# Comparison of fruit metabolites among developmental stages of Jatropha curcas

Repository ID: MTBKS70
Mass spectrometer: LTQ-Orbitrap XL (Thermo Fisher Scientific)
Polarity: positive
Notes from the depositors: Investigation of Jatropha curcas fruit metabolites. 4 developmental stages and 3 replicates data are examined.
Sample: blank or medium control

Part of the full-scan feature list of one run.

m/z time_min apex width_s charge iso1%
478.293 37.94 1.6e4 41 - -
362.280 37.97 5.5e4 140 - -
293.211 37.97 4.8e4 151 - -
258.193 37.97 2.2e4 71 - -
1104.706 37.97 2.2e4 177 - -
463.130 37.97 2.1e4 34 - -
198.939 37.97 2.0e4 22 - -
285.206 38.03 2.6e4 32 - -
257.247 38.03 2.0e4 25 - -
316.321 38.03 1.9e4 11 - -
255.177 38.03 1.7e4 25 - -
235.175 38.06 6.5e4 84 - -
235.185 38.06 6.4e4 11 1 24
249.109 38.06 2.6e4 21 - -
284.295 38.06 2.6e4 21 - -
372.256 38.06 2.5e4 38 - -
343.275 38.06 2.0e4 30 - -
277.143 38.09 1.7e4 7 - -
205.086 38.12 1.7e4 16 - -
329.214 38.12 1.7e4 37 - -
307.989 38.15 2.2e4 92 - -
343.230 38.18 3.4e4 25 - -
343.257 38.18 2.8e4 30 - -
345.272 38.21 3.8e4 43 - -
340.238 38.21 3.8e4 102 - -
315.253 38.21 2.0e4 36 - -
535.937 38.21 1.6e4 12 - -
391.270 38.24 2.5e4 16 - -
1080.886 38.24 1.7e4 9 - -
242.211 38.27 5.6e4 21 - -
415.449 38.27 3.8e4 9 - -
826.912 38.27 1.8e4 30 - -
385.199 38.33 3.4e4 101 - -
810.390 38.33 1.7e4 27 - -
364.296 38.36 7.3e4 153 - -
345.273 38.36 4.3e4 36 - -
316.285 38.36 2.2e4 20 - -
378.024 38.36 1.7e4 109 - -
272.212 38.39 4.5e4 54 - -
327.217 38.39 3.4e4 44 - -
